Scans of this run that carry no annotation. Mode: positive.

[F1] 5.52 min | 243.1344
mass       Height
---------------------
243.1345   1.000
168.9661   0.072
111.0817   0.092
109.9706   0.062
105.0334   0.072

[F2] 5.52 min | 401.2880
mass       Height
---------------------
401.2849   1.000
399.3073   0.144
399.2315   0.079
399.0820   0.158
380.0114   0.093
373.3994   0.059
358.8780   0.069
357.2322   0.059
353.2049   0.063
345.8333   0.073
339.2252   0.077
325.0366   0.103
278.0238   0.079
123.9893   0.057

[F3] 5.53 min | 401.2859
mass       Height
---------------------
401.2886   1.000
399.3071   0.199
399.0802   0.053
383.2823   0.063
377.0034   0.067
366.9930   0.057
360.9447   0.055
351.9613   0.046
328.9928   0.058
285.0663   0.050
275.1460   0.060
215.0249   0.101
149.0637   0.055
133.0606   0.045

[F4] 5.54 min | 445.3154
mass       Height
---------------------
445.3154   1.000
443.7363   0.142
443.3418   0.241
443.2388   0.119
412.0132   0.099
301.1709   0.079
285.2209   0.076
231.0050   0.076
213.1894   0.106
168.0344   0.086
149.0664   0.116
136.0927   0.096
135.1171   0.083
128.9972   0.083

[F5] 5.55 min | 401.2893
mass       Height
---------------------
401.2870   1.000
399.3044   0.509
366.9954   0.083
354.0736   0.092
329.1367   0.086
313.1782   0.089
275.1520   0.089
259.9965   0.074
196.0574   0.092
178.9733   0.092
175.9634   0.092
133.9707   0.086
109.0377   0.092
102.9891   0.080

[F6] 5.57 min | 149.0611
mass       Height
---------------------
149.0601   1.000
116.0024   0.045
109.0727   0.081
106.0365   0.028
105.0346   0.212
77.0385    0.027

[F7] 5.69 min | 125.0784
mass       Height
---------------------
120.9760   0.388
102.9703   0.403
84.9601    1.000
84.9394    0.358
84.0587    0.418
84.0455    0.343
83.9760    0.328
83.0637    0.239
83.0358    0.522
81.0349    0.299

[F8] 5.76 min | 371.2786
mass       Height
---------------------
352.1615   0.203
348.0090   0.188
332.8212   0.180
329.7303   0.211
321.3552   0.256
305.0672   0.308
302.1150   0.195
270.2708   0.195
247.9385   0.188
233.0406   0.203
211.2078   0.180
144.1004   0.226
85.0304    1.000
83.0894    0.173

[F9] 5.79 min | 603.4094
mass       Height
---------------------
603.4109   1.000
600.4012   0.097
595.2967   0.175
558.0456   0.088
557.2960   0.097
528.9754   0.091
508.1483   0.103
488.9145   0.109
426.1528   0.097
399.0345   0.134
361.1013   0.084
342.3069   0.119
341.3030   0.441
340.2998   0.103

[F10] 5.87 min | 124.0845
mass       Height
---------------------
124.0864   1.000
120.9813   0.037
113.9641   0.039
108.0655   0.021
84.0471    0.024
83.0607    0.041

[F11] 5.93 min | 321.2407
mass       Height
---------------------
321.2387   1.000
319.1735   0.140
319.1342   0.075
309.9079   0.056
305.2149   0.070
275.1330   0.061
257.1210   0.070
204.9166   0.056
204.0464   0.056
187.0684   0.064
179.0215   0.061
133.0301   0.061
126.0265   0.064
89.0611    0.084

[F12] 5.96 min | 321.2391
mass       Height
---------------------
321.2368   1.000
319.2170   0.109
319.1732   0.061
281.2455   0.054
263.0875   0.068
243.1090   0.098
183.1479   0.063
179.1420   0.052
151.1106   0.050
135.0827   0.077
125.1342   0.057
111.1411   0.054
111.1172   0.050
95.0907    0.050

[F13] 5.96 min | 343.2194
mass       Height
---------------------
343.2187   0.159
341.1079   0.068
327.2613   0.066
324.3260   0.060
315.0886   0.070
292.2193   0.076
283.0576   0.099
263.2369   0.126
188.1052   0.066
164.0786   0.118
163.0748   1.000
163.0456   0.066
137.0983   0.056
105.0341   0.370

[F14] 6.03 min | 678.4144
mass       Height
---------------------
678.4124   0.193
676.4025   0.070
538.5160   0.137
521.2534   0.070
495.4188   0.059
454.8617   0.057
366.1394   0.278
365.1329   1.000
365.0916   0.146
338.1085   0.159
337.1020   0.624
336.9576   0.059
270.9466   0.065
118.0981   0.083

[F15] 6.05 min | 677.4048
mass       Height
---------------------
677.4070   0.286
675.5313   0.071
538.5220   0.055
536.5293   0.061
409.0631   0.045
366.1410   0.272
365.1362   1.000
361.1254   0.049
338.1039   0.103
337.1040   0.675
269.9980   0.049
251.0304   0.045
214.9021   0.040
163.0393   0.040

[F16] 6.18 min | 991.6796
mass       Height
---------------------
991.6829   0.257
714.8937   0.069
518.3394   0.135
502.8942   0.064
497.3390   0.319
496.3401   1.000
481.0742   0.067
479.3334   0.158
478.3405   0.096
459.2511   0.069
185.0739   0.064
184.0716   0.929
168.9408   0.062
104.1062   0.225

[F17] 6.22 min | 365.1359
mass       Height
---------------------
365.1366   1.000
363.2467   0.010
347.2646   0.011
334.6708   0.022
276.8044   0.017
242.2824   0.014
238.1158   0.012
184.0934   0.014
182.0801   0.014
165.0563   0.025
157.0088   0.011
101.0627   0.015
99.1084    0.022

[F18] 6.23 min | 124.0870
mass       Height
---------------------
124.0870   1.000
83.0598    0.036

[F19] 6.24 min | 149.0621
mass       Height
---------------------
149.0587   1.000
105.0329   0.191

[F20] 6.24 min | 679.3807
mass       Height
---------------------
677.4100   0.069
538.5051   0.095
537.4924   0.060
367.1359   0.039
366.2701   0.180
366.1365   0.251
365.2661   1.000
365.1347   0.978
347.9331   0.042
338.1089   0.181
337.1042   0.633
303.1710   0.039
155.0986   0.036
142.9494   0.052

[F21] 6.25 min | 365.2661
mass       Height
---------------------
365.2663   1.000
363.2566   0.007
363.2043   0.010
348.2621   0.008
341.0845   0.009
322.2284   0.010
314.2357   0.013
297.6992   0.009
279.0082   0.010
247.1092   0.011
216.8282   0.009
212.1305   0.011
209.9515   0.007
168.1413   0.008

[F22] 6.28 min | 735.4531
mass       Height
---------------------
735.4594   1.000
733.5570   0.137
732.5147   0.071
689.4310   0.073
518.3257   0.111
474.1869   0.084
426.7651   0.066
313.2754   0.075
221.0353   0.058
185.0744   0.060
184.0735   0.677
167.0908   0.073
125.0024   0.099
86.0985    0.071

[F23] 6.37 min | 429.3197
mass       Height
---------------------
429.3184   1.000
427.3608   0.260
427.2162   0.088
407.0662   0.115
405.2107   0.079
400.0629   0.124
361.2403   0.082
291.0129   0.088
263.9662   0.079
247.0636   0.085
242.0879   0.079
237.0966   0.088
124.9994   0.076
118.0842   0.164

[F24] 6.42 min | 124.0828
mass       Height
---------------------
83.0608    1.000

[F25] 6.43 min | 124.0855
mass       Height
---------------------
124.0864   1.000
116.9700   0.016
107.0635   0.030

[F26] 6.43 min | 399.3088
mass       Height
---------------------
399.3142   1.000
397.2448   0.109
380.7672   0.099
366.9991   0.106
345.9858   0.123
345.1866   0.109
339.2230   0.102
246.9155   0.099
239.1979   0.096
200.0372   0.099
199.0787   0.106
177.0232   0.123
115.9614   0.096
85.0312    0.461

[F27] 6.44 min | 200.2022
mass       Height
---------------------
200.1996   1.000
160.9433   0.042
158.0328   0.045
155.1612   0.050
140.1402   0.058
139.9195   0.077
135.0226   0.053
132.9581   0.042
115.9784   0.077
103.0762   0.047
102.0866   0.066
101.0585   0.069
97.0995    0.161

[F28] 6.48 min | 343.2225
mass       Height
---------------------
343.2217   0.917
341.2659   0.395
318.7408   0.049
291.1523   0.040
286.1331   0.045
283.2591   0.082
221.0184   0.044
163.0743   1.000
163.0476   0.107
136.9295   0.042
123.0371   0.040
119.0868   0.058
105.0307   0.125
87.0450    0.055

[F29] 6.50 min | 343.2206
mass       Height
---------------------
343.2207   0.745
341.2657   0.365
341.2018   0.061
335.2653   0.072
334.2168   0.063
322.2169   0.055
243.0775   0.057
221.2296   0.059
218.1562   0.052
164.0789   0.131
163.0740   1.000
106.0517   0.070
105.0310   0.120
95.0495    0.055

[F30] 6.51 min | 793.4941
mass       Height
---------------------
793.4872   1.000
791.4404   0.077
790.5913   0.090
748.5187   0.088
747.4921   0.186
725.5095   0.072
691.4713   0.074
523.2923   0.077
443.2517   0.066
414.0740   0.112
373.2270   0.072
308.9782   0.066
299.1555   0.069
117.0930   0.098

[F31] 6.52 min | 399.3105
mass       Height
---------------------
399.3091   1.000
397.0125   0.029
389.0068   0.028
357.9931   0.032
353.9394   0.031
339.2133   0.043
337.1043   0.046
282.0747   0.028
251.0768   0.034
236.9600   0.030
165.1626   0.026
158.1079   0.030
121.1024   0.027
85.0294    0.096

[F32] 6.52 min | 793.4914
mass       Height
---------------------
793.4953   1.000
791.3516   0.101
790.5558   0.085
789.5426   0.110
748.5517   0.076
748.4833   0.067
747.4922   0.087
652.5099   0.078
337.1143   0.089
283.1762   0.065
277.9156   0.060
195.1366   0.067
176.0329   0.094
139.0697   0.063

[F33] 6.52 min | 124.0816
mass       Height
---------------------
107.0838   0.950
83.0530    1.000
82.0647    0.850

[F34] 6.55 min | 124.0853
mass       Height
---------------------
124.0858   1.000
83.0592    0.028

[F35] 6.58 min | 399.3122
mass       Height
---------------------
399.3070   1.000
397.2352   0.025
346.9926   0.024
310.3035   0.022
307.2038   0.024
299.1707   0.044
270.0641   0.025
187.1096   0.021
161.0488   0.024
151.9804   0.022
105.0309   0.024
97.9915    0.025
86.0341    0.023
85.0311    0.032

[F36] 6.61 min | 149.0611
mass       Height
---------------------
149.0596   1.000
132.0563   0.028
123.9623   0.024
121.0266   0.020
105.0331   0.212
77.0383    0.019

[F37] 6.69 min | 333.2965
mass       Height
---------------------
317.2572   0.040
305.0544   0.038
260.9197   0.040
258.1001   0.052
235.1505   0.041
229.1163   0.046
213.1056   0.046
151.0695   0.041
150.0631   0.138
149.0609   1.000
149.0260   0.046
106.0351   0.038
105.0308   0.115
91.0577    0.038

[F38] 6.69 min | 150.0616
mass       Height
---------------------
150.0638   0.697
134.0765   0.179
122.0289   0.161
110.0678   0.179
105.0333   1.000
104.9759   0.241
100.0277   0.241
81.0683    0.304

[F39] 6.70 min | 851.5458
mass       Height
---------------------
851.5374   1.000
849.4996   0.063
847.5540   0.078
847.4423   0.067
806.5139   0.070
806.1780   0.067
805.5612   0.085
805.5262   0.076
716.1885   0.058
661.2590   0.063
475.0753   0.058
338.1085   0.078
337.1053   0.112
198.0911   0.061

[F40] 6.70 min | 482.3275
mass       Height
---------------------
480.2942   0.193
464.3358   0.212
464.2792   0.179
341.3040   0.415
339.2959   0.283
337.1120   0.509
317.0033   0.241
287.1180   0.151
284.1803   0.278
283.1721   0.420
184.0724   1.000
177.1142   0.165
125.0000   0.307
104.1071   0.919

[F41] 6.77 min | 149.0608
mass       Height
---------------------
149.0593   1.000
106.0350   0.044
105.0340   0.258
98.9864    0.034

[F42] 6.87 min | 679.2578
mass       Height
---------------------
677.3939   0.077
627.9895   0.045
539.5156   0.056
538.5153   0.157
537.4950   0.117
536.4753   0.063
520.5112   0.056
367.1672   0.061
366.1462   0.246
365.1360   1.000
361.1612   0.050
338.1106   0.182
337.1043   0.665
256.1711   0.052

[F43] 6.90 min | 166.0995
mass       Height
---------------------
166.0977   1.000
150.0867   0.047
148.0731   0.049
137.0825   0.084
125.0900   0.059
125.0706   0.094
124.8758   0.042
124.0858   0.547
120.0786   0.054
119.0865   0.042
109.1053   0.062
84.9582    0.062
84.0482    0.062
82.0245    0.067

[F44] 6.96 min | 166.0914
mass       Height
---------------------
162.0096   0.075
156.0780   0.081
143.9920   0.059
139.1107   0.078
126.0745   0.075
125.0863   0.162
124.0864   1.000
124.0555   0.087
107.0648   0.096
86.0393    0.090
84.9599    0.068

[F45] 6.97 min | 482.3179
mass       Height
---------------------
482.3236   0.388
465.3314   0.098
342.3095   0.180
341.3026   1.000
337.1110   0.370
318.2776   0.098
310.3023   0.198
298.0813   0.098
216.0642   0.152
162.1117   0.098
155.0060   0.131
149.0588   0.093
123.1150   0.111
117.0894   0.121

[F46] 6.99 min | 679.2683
mass       Height
---------------------
677.4010   0.040
539.5330   0.042
538.5106   0.182
538.4553   0.052
537.4867   0.088
536.5475   0.031
367.1542   0.027
366.1414   0.178
365.1370   1.000
338.1165   0.068
337.1020   0.427
337.0498   0.037
144.0586   0.027
133.0997   0.027

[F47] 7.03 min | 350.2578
mass       Height
---------------------
350.2607   1.000
331.2831   0.311
331.2179   0.405
314.2654   0.124
313.2745   0.375
280.8924   0.083
275.2579   0.113
272.1299   0.080
239.2366   0.444
231.1404   0.143
228.0026   0.083
151.1472   0.085
151.0984   0.141
97.0993    0.074

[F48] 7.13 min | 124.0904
mass       Height
---------------------
107.0577   0.833
84.9602    1.000
84.0399    0.833

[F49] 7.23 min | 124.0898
mass       Height
---------------------
124.0875   1.000
116.9669   0.009
106.0382   0.019
83.0609    0.027

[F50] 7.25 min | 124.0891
mass       Height
---------------------
124.0872   1.000
84.0574    0.029
83.0603    0.035

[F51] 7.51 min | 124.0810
mass       Height
---------------------
120.9662   0.405
115.9669   0.338
84.0575    0.432
83.0605    1.000

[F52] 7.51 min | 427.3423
mass       Height
---------------------
427.3395   1.000
425.2560   0.062
425.2140   0.065
409.2693   0.062
407.1671   0.062
388.8518   0.090
386.2209   0.062
334.2650   0.084
281.1292   0.062
255.1067   0.059
184.8901   0.084
180.9931   0.059
174.8609   0.070
141.0659   0.062

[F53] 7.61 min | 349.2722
mass       Height
---------------------
349.2704   1.000
347.1942   0.108
333.3046   0.085
333.1761   0.073
331.2893   0.076
305.2402   0.092
290.9698   0.060
260.9984   0.063
253.0880   0.073
217.9751   0.120
206.1382   0.060
144.9760   0.085
89.0594    0.063
87.9767    0.101

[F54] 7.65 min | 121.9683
mass       Height
---------------------
122.0966   1.000
122.0645   0.603
121.0312   0.333

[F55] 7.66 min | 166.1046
mass       Height
---------------------
151.0182   0.071
149.0756   0.053
148.0845   0.061
126.0776   0.055
125.0905   0.120
125.0702   0.094
124.0870   1.000
123.0901   0.055
84.0641    0.045

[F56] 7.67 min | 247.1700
mass       Height
---------------------
224.8982   0.073
206.1435   0.110
204.0906   0.069
189.1127   0.073
188.1138   0.095
164.0783   0.063
152.0752   0.069
148.0871   0.167
125.0939   0.073
124.0873   1.000
108.0688   0.063
84.0803    0.107
83.0872    0.091
83.0629    0.069

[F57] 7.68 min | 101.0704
mass       Height
---------------------
101.1034   0.054
101.0707   1.000
101.0443   0.119
101.0100   0.068
100.1155   0.286
100.0768   0.059

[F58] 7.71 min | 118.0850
mass       Height
---------------------
118.0886   1.000
76.9339    0.102

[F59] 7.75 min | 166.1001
mass       Height
---------------------
166.0981   1.000
161.1463   0.026
151.0115   0.033
148.0854   0.060
138.0572   0.028
126.0680   0.028
125.0677   0.044
124.0870   0.690
122.0721   0.033
107.0621   0.025
87.0397    0.029
85.0384    0.036
84.9579    0.019
84.0793    0.033

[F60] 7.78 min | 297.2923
mass       Height
---------------------
295.1596   0.047
285.1723   0.049
257.2635   0.256
256.2662   1.000
253.1930   0.081
242.1481   0.049
239.1253   0.058
229.0494   0.074
185.0445   0.045
184.8899   0.087
175.0600   0.045
165.1130   0.067
113.1063   0.049
83.0832    0.054

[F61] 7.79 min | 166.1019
mass       Height
---------------------
166.0997   1.000
148.0874   0.072
141.0660   0.023
126.0783   0.031
125.0872   0.127
124.0875   0.884
123.0843   0.021
110.0715   0.029
107.0611   0.042
84.0365    0.042
83.0609    0.087
80.9496    0.021

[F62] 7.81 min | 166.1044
mass       Height
---------------------
164.1622   0.072
150.0694   0.162
149.0832   0.122
148.0859   0.072
125.0719   0.224
124.0875   1.000
124.0470   0.065
103.9542   0.100
84.0562    0.097
82.0334    0.075

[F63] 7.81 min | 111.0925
mass       Height
---------------------
111.0934   0.644
109.0184   0.219
109.0003   0.199
107.0140   0.459
106.0150   0.788
100.0125   0.185
98.0070    1.000
97.0105    0.665
89.0010    0.164
88.0048    0.637

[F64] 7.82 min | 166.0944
mass       Height
---------------------
166.0972   0.509
151.1344   0.045
150.0736   0.059
149.0839   0.031
148.0886   0.025
125.0734   0.073
124.0873   1.000
123.0693   0.054
109.0508   0.021
108.0443   0.022
107.0606   0.033
107.0485   0.034
102.9772   0.024
85.0394    0.039

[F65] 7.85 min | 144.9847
mass       Height
---------------------
131.9588   0.035
123.9658   0.091
122.9677   0.049
121.9664   1.000
104.0436   0.042
85.0394    0.117

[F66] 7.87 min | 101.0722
mass       Height
---------------------
101.0705   1.000
83.0850    0.101

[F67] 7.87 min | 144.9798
mass       Height
---------------------
144.9829   0.362
131.9614   0.038
123.9653   0.056
122.9694   0.024
121.9666   1.000
121.9355   0.037
104.0430   0.072
85.0412    0.134
80.9406    0.033

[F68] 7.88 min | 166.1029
mass       Height
---------------------
150.0602   0.045
148.0842   0.037
138.1030   0.050
137.0856   0.035
136.0851   0.041
125.0923   0.197
124.0871   1.000
102.9610   0.048
84.0451    0.056
81.0432    0.125

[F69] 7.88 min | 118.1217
mass       Height
---------------------
118.1234   1.000
111.9580   0.177
106.0172   0.319
100.1127   0.185
91.0554    0.185
76.0396    0.244

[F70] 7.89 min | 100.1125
mass       Height
---------------------
100.1136   1.000
98.0070    0.276
97.9513    0.293
97.0101    0.577
83.0849    0.390

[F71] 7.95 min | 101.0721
mass       Height
---------------------
101.0706   1.000
83.9129    0.033
83.0877    0.111
76.9309    0.044

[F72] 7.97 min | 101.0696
mass       Height
---------------------
101.0716   1.000
98.0078    0.076
84.0818    0.028
83.0866    0.193

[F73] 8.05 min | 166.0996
mass       Height
---------------------
166.0968   1.000
151.0503   0.029
148.0857   0.099
139.0594   0.032
138.1003   0.026
136.0677   0.027
127.1148   0.031
127.0465   0.037
126.0681   0.029
125.0725   0.119
124.0869   0.969
123.0792   0.031
84.0445    0.032
83.0593    0.042

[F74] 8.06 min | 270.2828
mass       Height
---------------------
270.2801   1.000
230.1375   0.211
223.1758   0.040
221.1139   0.025
213.1108   0.025
181.0809   0.028
173.0857   0.027
141.0894   0.024
129.0567   0.032
124.0885   0.046
116.8378   0.030
99.1012    0.035
83.0857    0.024
80.9488    0.029

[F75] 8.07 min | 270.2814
mass       Height
---------------------
270.2805   1.000
230.1346   0.037
217.1274   0.035
208.0836   0.022
202.1134   0.022
189.1152   0.043
179.1103   0.034
148.0857   0.021
147.0609   0.025
147.0142   0.050
137.0554   0.023
135.0114   0.035
127.1069   0.024
85.1006    0.022

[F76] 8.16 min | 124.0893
mass       Height
---------------------
124.0874   1.000
107.0630   0.016
84.0466    0.012
83.0623    0.013

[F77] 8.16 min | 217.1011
mass       Height
---------------------
215.0824   0.212
175.0988   0.247
174.1059   0.235
173.0888   0.212
135.0557   0.271
97.0641    0.376
90.9785    0.188
80.9488    1.000

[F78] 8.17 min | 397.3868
mass       Height
---------------------
397.3837   1.000
395.4510   0.175
387.0130   0.205
337.1077   0.331
336.1570   0.163
226.9516   0.181
203.1115   0.187
199.1414   0.229
190.0169   0.193
175.1499   0.163
151.1529   0.175
147.1179   0.301
143.0822   0.151
79.0573    0.163

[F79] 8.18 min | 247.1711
mass       Height
---------------------
247.1685   0.125
207.1392   0.042
206.1426   0.117
204.1247   0.042
189.9905   0.038
165.1134   0.108
162.0498   0.052
160.0591   0.048
148.0791   0.060
125.0903   0.085
125.0725   0.056
124.0884   1.000
124.0603   0.058
90.9760    0.050

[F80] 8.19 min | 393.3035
mass       Height
---------------------
393.3008   1.000
350.9692   0.078
337.1093   0.193
335.2126   0.078
325.1100   0.099
306.0698   0.068
249.1024   0.081
167.0343   0.094
159.0656   0.070
150.0277   0.232
149.0237   0.891
135.1147   0.070
120.9882   0.076
109.1074   0.081

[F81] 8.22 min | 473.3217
mass       Height
---------------------
473.3205   0.722
471.3339   0.244
418.2709   0.273
417.2563   0.443
389.1902   0.090
369.1922   0.090
363.2112   0.146
362.2019   0.358
361.1949   1.000
306.1233   0.111
305.1328   0.260
287.1289   0.111
250.0723   0.297
249.0715   0.512

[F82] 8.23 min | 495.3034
mass       Height
---------------------
495.3022   1.000
493.5688   0.109
493.2272   0.106
419.2270   0.083
406.7902   0.086
365.9615   0.089
357.8781   0.083
316.6806   0.119
197.0911   0.113
188.9894   0.099
184.8881   0.146
183.0564   0.096
145.0788   0.083
104.1141   0.119

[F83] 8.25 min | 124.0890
mass       Height
---------------------
124.0878   1.000
115.9658   0.006
104.0268   0.007
97.0393    0.008
86.9638    0.008
83.0623    0.021

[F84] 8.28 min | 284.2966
mass       Height
---------------------
284.2982   1.000
279.9035   0.031
271.1014   0.037
224.1186   0.044
216.9244   0.052
201.0783   0.029
200.1021   0.029
183.1727   0.039
181.1598   0.046
181.0876   0.046
142.0142   0.046
105.0341   0.046
97.0994    0.041
84.0822    0.052

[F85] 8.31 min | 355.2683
mass       Height
---------------------
353.1967   0.853
338.3368   0.426
337.1714   0.459
327.2291   0.492
311.3420   0.443
264.2714   0.426
242.8532   0.721
237.1672   0.820
235.1751   0.443
230.1448   1.000
161.1355   0.492
137.0533   0.426
90.9746    0.459
85.0660    0.443

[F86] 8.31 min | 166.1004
mass       Height
---------------------
166.0983   1.000
149.0802   0.025
148.0884   0.080
137.0721   0.021
125.0644   0.031
124.0874   0.917
122.0953   0.028
115.0493   0.019
110.0596   0.033
108.0646   0.030
85.0436    0.035
84.0463    0.027
81.0435    0.024

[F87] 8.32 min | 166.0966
mass       Height
---------------------
166.1000   1.000
150.1785   0.021
149.0678   0.062
148.0882   0.078
127.0867   0.031
125.0845   0.106
125.0554   0.025
124.0884   0.714
121.9683   0.026
107.0631   0.039
83.0614    0.023

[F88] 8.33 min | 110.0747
mass       Height
---------------------
110.0720   1.000
106.1264   0.053
106.0153   0.446
105.9585   0.097
97.0108    0.578
96.0058    0.073
94.0744    0.067

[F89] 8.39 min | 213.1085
mass       Height
---------------------
186.0662   1.000
185.0584   0.677
171.1219   0.765
144.9974   0.706

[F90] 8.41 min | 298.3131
mass       Height
---------------------
298.3109   1.000
283.1792   0.056
280.1264   0.073
279.2444   0.151
260.1923   0.064
257.1513   0.064
252.8742   0.075
242.8913   0.053
210.0704   0.061
204.9188   0.056
202.1271   0.089
177.1119   0.064
162.9092   0.081
158.9670   0.115

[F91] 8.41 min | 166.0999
mass       Height
---------------------
166.0992   1.000
151.0087   0.019
148.0884   0.082
126.0921   0.027
125.0855   0.055
124.0877   0.955
123.0936   0.043
123.0528   0.026
107.0582   0.021
84.0456    0.030
83.0633    0.081
81.0473    0.020
75.9400    0.027

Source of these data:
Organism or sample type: Homo sapiens
Mass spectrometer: impact
Study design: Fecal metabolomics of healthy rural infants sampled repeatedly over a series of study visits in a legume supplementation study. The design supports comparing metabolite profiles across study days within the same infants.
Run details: method: C18 reverse phase, ESI positive, Maxis Impact HD; material: feces; clinical group: healthy; extract: ethanol-water (9:1); time: day 18
Data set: Malawi Legume Study
Tags: Stool, metabolomics
